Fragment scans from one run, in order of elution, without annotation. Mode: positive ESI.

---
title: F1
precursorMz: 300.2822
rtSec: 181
Mz: [98.0705,135.0779,140.1448,143.0382,146.9929,156.0916,171.1273,182.9404,216.9812,222.0265,223.0872,238.1057,256.1753,281.1780,281.2581,283.1258,298.0760,298.1780]
int: [69,59,83,55,54,55,73,53,65,69,59,56,54,60,60,72,55,100]

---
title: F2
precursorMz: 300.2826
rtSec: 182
Mz: [137.0957,140.1436,162.9709,171.1302,196.1072,209.1490,219.0992,220.1025,239.1175,244.2134,245.1287,263.7311,264.2323,275.2016,291.7645,297.1311,298.0799,298.1806]
int: [50,100,44,73,31,30,50,72,30,56,35,53,43,32,36,31,48,32]

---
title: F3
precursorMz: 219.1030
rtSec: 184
Mz: [77.9245,117.0359,121.1014,125.0582,144.0065,146.0366,150.9747,157.0307,162.9745,178.9496,181.0985,190.0726,195.0522,197.0056,200.9473,217.0795,217.1281,219.0995]
int: [10,9,9,7,8,8,8,9,13,11,8,8,8,9,8,11,11,100]

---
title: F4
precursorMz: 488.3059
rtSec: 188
Mz: [124.0784,136.9744,139.0742,165.0533,175.0324,218.9382,257.0457,257.1300,307.1982,319.1510,375.1853,385.1721,391.8905,394.8393,398.1525,399.6949,401.1366,420.2133]
int: [63,66,100,64,62,67,62,94,67,63,74,63,73,63,68,79,67,62]

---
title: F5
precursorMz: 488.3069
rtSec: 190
Mz: [161.0567,209.9820,245.1629,249.1049,263.0962,297.1379,297.2100,328.7996,386.1667,390.9380,417.2040,426.1546,443.2966,468.2220,470.2863,482.2636,486.2409,486.5741]
int: [64,67,61,63,100,60,69,69,69,64,72,61,69,61,81,61,65,68]

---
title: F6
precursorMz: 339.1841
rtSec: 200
Mz: [151.0822,179.0744,179.9672,189.0914,194.9937,195.1017,237.1132,238.1153,245.2438,259.0922,263.1261,274.2034,293.1364,294.1504,321.1729,322.1710,337.1536,337.2037]
int: [12,12,13,11,13,17,16,26,11,16,11,11,100,16,19,13,11,11]

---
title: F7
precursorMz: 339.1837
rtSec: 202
Mz: [143.0859,161.0970,177.1295,179.2177,191.0313,195.0576,195.1025,235.1270,238.1138,253.1346,263.1324,293.1361,294.1408,319.2340,321.1651,323.1954,337.1578,337.2033]
int: [6,6,6,6,6,6,9,7,17,6,7,100,11,7,17,6,9,7]

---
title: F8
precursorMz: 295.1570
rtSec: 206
Mz: [106.0723,107.0851,131.0853,144.9587,160.1336,171.0817,183.1371,195.0995,204.0600,216.9962,222.0268,234.9929,243.1353,251.9215,293.1384,293.1671,293.1944,295.1530]
int: [7,7,7,8,10,7,7,8,9,7,7,7,7,7,10,10,8,100]

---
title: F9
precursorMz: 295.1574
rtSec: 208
Mz: [136.1141,164.9344,201.1224,203.1088,204.0545,205.1192,207.1079,219.1418,221.1529,232.0246,239.2438,243.1320,247.1722,264.1693,276.2079,287.0932,293.1388,293.2062]
int: [24,26,24,24,32,24,25,25,23,23,23,24,27,24,26,34,100,23]

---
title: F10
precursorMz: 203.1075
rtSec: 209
Mz: [104.9948,105.9801,130.0279,142.1496,145.0998,147.0800,147.1162,154.0842,160.1261,161.9496,162.9729,169.0339,171.0037,173.0581,178.9861,180.9893,195.9233,203.1052]
int: [5,5,7,5,5,6,6,6,8,5,6,6,5,6,5,6,5,100]

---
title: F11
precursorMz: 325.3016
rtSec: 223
Mz: [139.0774,158.9920,193.1221,205.1160,235.1360,247.1303,247.9503,253.1579,267.1664,279.0827,279.9213,284.1294,284.2904,289.1805,305.9402,307.1886,308.2669,323.1830]
int: [27,26,30,27,29,36,29,39,28,32,30,47,26,61,28,28,50,100]

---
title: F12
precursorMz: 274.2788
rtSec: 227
Mz: [107.0481,124.9914,127.1165,131.0898,135.1173,173.0894,180.9485,194.0749,211.1083,214.1003,231.1707,234.9470,245.1566,245.9612,254.2391,272.1015,272.1311,272.2525]
int: [41,46,47,43,75,40,86,47,45,48,41,52,47,47,47,42,50,100]

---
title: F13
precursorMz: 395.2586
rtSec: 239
Mz: [139.0344,139.1025,151.0309,177.1323,185.1276,196.0681,202.9782,216.1231,237.1242,246.1237,298.9557,299.1656,346.1548,347.1844,348.2055,352.0041,393.1834,393.2267]
int: [22,20,20,21,20,22,21,38,20,21,26,20,25,52,22,22,24,100]

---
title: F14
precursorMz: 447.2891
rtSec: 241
Mz: [131.0876,149.0222,187.1152,194.0847,199.0587,207.1280,248.0979,249.0707,288.1158,349.1719,353.1403,361.9390,364.1841,396.7008,406.7133,444.1437,444.1856,447.2836]
int: [6,6,6,6,6,6,7,7,6,6,6,6,7,6,6,6,7,100]

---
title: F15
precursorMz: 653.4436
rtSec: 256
Mz: [124.9958,204.0825,210.0568,213.8905,274.2153,301.0305,323.1905,338.2123,339.2169,340.2118,396.9381,398.1604,423.8687,447.8925,491.2914,504.8835,567.1146,568.7557]
int: [8,8,8,7,21,7,8,100,30,11,7,8,8,7,9,7,8,8]

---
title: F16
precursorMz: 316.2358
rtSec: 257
Mz: [105.0369,106.0382,107.0304,122.0641,124.0585,148.0808,151.1384,167.0934,224.2052,231.1428,240.1706,249.9098,252.2334,253.1430,253.2337,269.1941,273.0970,298.2171]
int: [8,3,3,21,4,3,3,3,3,3,3,3,100,3,18,3,3,4]

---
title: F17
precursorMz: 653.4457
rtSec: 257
Mz: [218.9323,240.0970,274.2125,275.2236,323.1832,329.1747,329.2434,331.1855,336.7396,338.2118,339.2168,340.2111,341.2047,375.1992,484.8017,497.9755,609.7144,621.7699]
int: [3,4,10,6,5,3,4,3,4,100,22,7,5,4,4,3,3,4]

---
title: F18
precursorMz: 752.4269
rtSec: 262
Mz: [237.1485,274.1991,276.2306,279.1093,337.8910,338.2105,339.2133,340.2104,363.0830,398.0732,437.1938,438.1938,439.2006,481.3022,521.2344,648.4985,676.2501,750.4525]
int: [5,5,5,5,5,100,24,6,5,6,84,17,9,5,5,5,5,5]

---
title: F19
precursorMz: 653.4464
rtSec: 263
Mz: [274.2127,275.2164,338.2123,339.2143,340.2094]
int: [10,5,100,19,8]

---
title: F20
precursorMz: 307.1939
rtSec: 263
Mz: [121.1036,171.0738,192.9425,218.1337,239.1851,241.2303,242.2391,243.1786,259.2620,259.8648,264.9589,269.0600,288.9406,291.2015,305.2098]
int: [70,70,76,50,72,80,80,78,100,72,72,82,70,84,80]

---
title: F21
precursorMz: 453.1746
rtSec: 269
Mz: [179.0686,195.1356,255.1000,281.2681,288.1664,328.0277,373.8800,403.7203,450.3267,451.2406,453.1684]
int: [6,7,5,5,5,5,5,5,5,12,100]

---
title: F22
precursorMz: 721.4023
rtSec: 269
Mz: [158.9871,217.0430,309.2497,421.3079,433.0396,437.1059,437.1923,438.1974,439.2046,541.2535,571.8126,666.0107]
int: [2,2,3,3,2,3,100,23,12,2,2,2]

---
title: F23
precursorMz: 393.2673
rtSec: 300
Mz: [140.1426,150.0297,161.9419,165.1234,214.9223,219.1357,221.1172,249.1448,250.1666,263.1058,265.0759,265.1015,279.9081,309.0641,329.1967,350.8734,359.2328,391.1544]
int: [75,84,78,100,95,71,78,79,94,95,75,71,71,92,84,92,73,73]

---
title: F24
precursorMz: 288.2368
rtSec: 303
Mz: [97.0621,117.0671,131.0808,165.1261,173.1311,175.0748,175.1528,185.1330,187.1724,199.7782,205.1561,244.9417,245.1505,247.1302,271.1307,286.1833,286.2531,286.3084]
int: [51,65,84,41,90,45,45,44,48,44,44,48,47,43,88,43,63,100]

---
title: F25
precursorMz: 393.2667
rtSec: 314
Mz: [124.0762,149.0657,152.0402,153.0456,157.1003,193.0846,199.1118,224.1353,233.1527,245.1221,249.9318,307.1389,309.0289,316.2076,361.4237,390.7133,391.2059,391.2619]
int: [51,54,52,49,52,52,49,66,51,58,59,49,54,72,61,49,100,82]

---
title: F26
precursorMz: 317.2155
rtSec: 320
Mz: [44.9232,97.0621,121.1014,144.9778,159.0825,175.9924,204.1396,215.1675,227.1420,239.1266,243.1941,250.9116,279.9481,287.1671,299.1965,315.1650,315.1967,315.2249]
int: [61,60,56,57,71,57,58,68,57,71,62,56,56,62,78,94,81,100]

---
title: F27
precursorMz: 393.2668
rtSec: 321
Mz: [135.0503,178.0633,183.1183,187.0683,193.0819,194.0857,199.0755,229.8860,233.1144,246.1237,327.1488,328.1504,345.1644,351.1421,353.9898,357.2089,367.7593,391.2074]
int: [34,31,36,32,64,30,35,31,98,32,42,33,96,36,38,34,32,100]

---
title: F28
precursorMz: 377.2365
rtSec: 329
Mz: [97.0542,151.1164,161.0995,191.1040,208.1487,221.1119,235.1307,236.1356,249.1412,281.2014,289.1760,290.1834,291.1849,321.1250,331.1865,332.2332,333.1740,359.2200]
int: [8,8,10,9,8,9,100,27,10,9,15,73,21,9,16,9,8,13]

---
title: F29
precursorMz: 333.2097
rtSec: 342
Mz: [80.9077,125.1005,133.1235,151.0798,165.0620,166.1070,188.0756,205.1176,227.1570,229.0779,246.1590,247.1617,253.1676,257.1142,258.2791,278.1498,287.2043,331.1897]
int: [6,6,6,8,7,7,10,8,6,9,100,18,7,9,6,11,6,7]

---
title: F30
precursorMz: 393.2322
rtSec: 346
Mz: [205.0831,235.1322,236.1344,289.1790,290.1797,347.1823,359.2187]
int: [4,100,12,14,2,5,4]

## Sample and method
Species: Cyanobacteria
Acquired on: maXis
Preparation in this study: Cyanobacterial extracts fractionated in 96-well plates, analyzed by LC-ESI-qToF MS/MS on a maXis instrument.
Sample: method: LC-ESI-qToF MS/MS, maXis
Study: Cyanobacteria
